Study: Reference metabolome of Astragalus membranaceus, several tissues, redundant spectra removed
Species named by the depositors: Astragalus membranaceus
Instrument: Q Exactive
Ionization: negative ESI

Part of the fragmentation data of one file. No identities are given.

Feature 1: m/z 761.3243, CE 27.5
59.0138 <4> 71.0137 <5> 85.0294 <3> 101.0243 <6> 113.0242 <4> 117.0344 <5> 134.0374 <95> 149.0607 <17> 160.0164 <10> 175.0400 <21> 178.0271 <10> 193.0506 <100> 567.2676 <5> 761.3239 <94>

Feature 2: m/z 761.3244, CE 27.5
59.0137 <5> 71.0138 <5> 89.0244 <3> 101.0243 <7> 113.0243 <4> 117.0344 <6> 134.0374 <93> 149.0608 <18> 160.0167 <9> 161.0459 <2> 175.0400 <22> 178.0270 <9> 193.0507 <100> 567.2668 <5> 761.3245 <94>

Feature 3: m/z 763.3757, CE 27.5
59.0139 <3> 87.0087 <100>

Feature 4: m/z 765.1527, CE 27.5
165.0194 <3> 255.0302 <5> 269.0445 <2> 283.0249 <76> 284.0331 <4> 298.0484 <100> 299.0562 <10> 617.1521 <18> 635.1584 <6> 677.1732 <75>

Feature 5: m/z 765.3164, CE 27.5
99.9257 <10> 100.9336 <4> 115.9207 <6> 116.9285 <100> 156.9596 <2> 182.9753 <3> 183.9472 <2> 226.9653 <5> 277.2173 <7> 603.2659 <3> 747.3044 <3> 765.3162 <47>

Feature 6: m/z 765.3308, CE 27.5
150.0558 <2> 212.0596 <2> 215.0827 <2> 227.0827 <23> 228.0883 <19> 229.0983 <18> 243.1140 <7> 259.1082 <3> 271.1091 <100> 289.1198 <44> 315.0991 <10> 333.1100 <24> 365.1352 <2> 379.1511 <3> 397.1643 <4>

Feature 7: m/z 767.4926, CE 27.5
60.9931 <11> 87.0085 <2> 88.0040 <2> 88.9880 <100> 89.0244 <9> 677.4981 <3>

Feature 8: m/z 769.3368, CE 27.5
59.0138 <37> 172.8722 <6> 181.0396 <6> 191.7894 <7> 272.0407 <6> 283.0260 <12> 298.0490 <26> 299.0546 <8> 326.1068 <6> 523.1320 <7> 769.3345 <100>

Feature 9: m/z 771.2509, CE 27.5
59.0138 <32> 147.0452 <90> 165.0556 <100> 207.0663 <66>

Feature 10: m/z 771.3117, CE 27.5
99.9258 <3> 116.9285 <100>

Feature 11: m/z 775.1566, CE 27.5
99.9254 <5> 114.9341 <5> 116.9285 <100> 775.1591 <10>

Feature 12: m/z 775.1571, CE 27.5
99.9258 <5> 116.9285 <100> 775.1611 <2>

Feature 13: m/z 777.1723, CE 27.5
61.9882 <3> 99.9258 <13> 116.9284 <100> 240.0626 <3> 259.0270 <2> 410.7471 <3> 430.8370 <3> 529.8754 <2> 648.7396 <3> 659.2403 <5> 759.1592 <19>

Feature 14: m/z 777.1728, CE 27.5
99.9257 <9> 115.9206 <2> 116.9285 <100> 512.1714 <3> 659.2370 <9> 759.1639 <11>

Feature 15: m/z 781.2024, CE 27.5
78.9590 <22> 96.9600 <55> 96.9696 <100> 439.0852 <54>

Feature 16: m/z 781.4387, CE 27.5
87.0087 <100> 781.4395 <7>

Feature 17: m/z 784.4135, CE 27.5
59.0139 <35> 61.9883 <100> 71.0138 <3> 101.0245 <3> 677.4285 <29>

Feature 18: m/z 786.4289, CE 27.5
59.0138 <22> 61.9883 <100> 71.0137 <4> 101.0242 <4> 113.0243 <2> 619.4216 <6> 637.4348 <5> 679.4427 <28>

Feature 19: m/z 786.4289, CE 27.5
61.9883 <97> 116.9285 <11> 156.1020 <2> 165.1288 <4> 183.1392 <45> 262.2946 <2> 277.2173 <56> 331.7846 <2> 723.4346 <100>

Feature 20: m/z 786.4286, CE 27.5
61.9883 <89> 101.0243 <2> 116.9286 <5> 165.1284 <6> 183.1390 <40> 277.2175 <52> 723.4333 <100>

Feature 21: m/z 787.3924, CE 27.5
80.9651 <10> 94.9807 <3> 122.9755 <4> 148.9912 <2> 152.9863 <3> 164.9859 <5> 204.9788 <9> 225.0077 <19> 255.2324 <2> 299.0443 <100> 339.0346 <2> 465.1776 <3> 537.2769 <3> 787.3923 <70>

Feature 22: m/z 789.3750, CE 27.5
94.9807 <6> 96.9601 <100>

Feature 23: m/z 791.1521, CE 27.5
99.9258 <4> 116.9286 <100> 791.1463 <3>

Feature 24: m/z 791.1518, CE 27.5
99.9258 <5> 116.9285 <100> 791.1445 <3>

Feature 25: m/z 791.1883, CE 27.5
99.9257 <3> 116.9285 <100>

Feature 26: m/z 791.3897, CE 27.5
94.9808 <4> 96.9600 <100>

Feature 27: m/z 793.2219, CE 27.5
59.0137 <4> 85.0293 <3> 89.0242 <3> 99.0088 <5> 113.0245 <5> 165.0192 <17> 240.0423 <3> 271.0612 <20> 283.0248 <15> 284.0330 <11> 298.0485 <33> 299.0563 <100> 341.0673 <3> 503.1205 <23> 545.1672 <41> 599.3519 <4> 643.3420 <3>

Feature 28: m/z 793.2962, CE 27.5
99.9258 <4> 116.9285 <100> 117.0193 <2>

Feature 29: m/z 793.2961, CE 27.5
99.9259 <3> 116.9285 <100> 117.0191 <3>

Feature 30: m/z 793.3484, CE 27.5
99.9258 <3> 116.9285 <100>
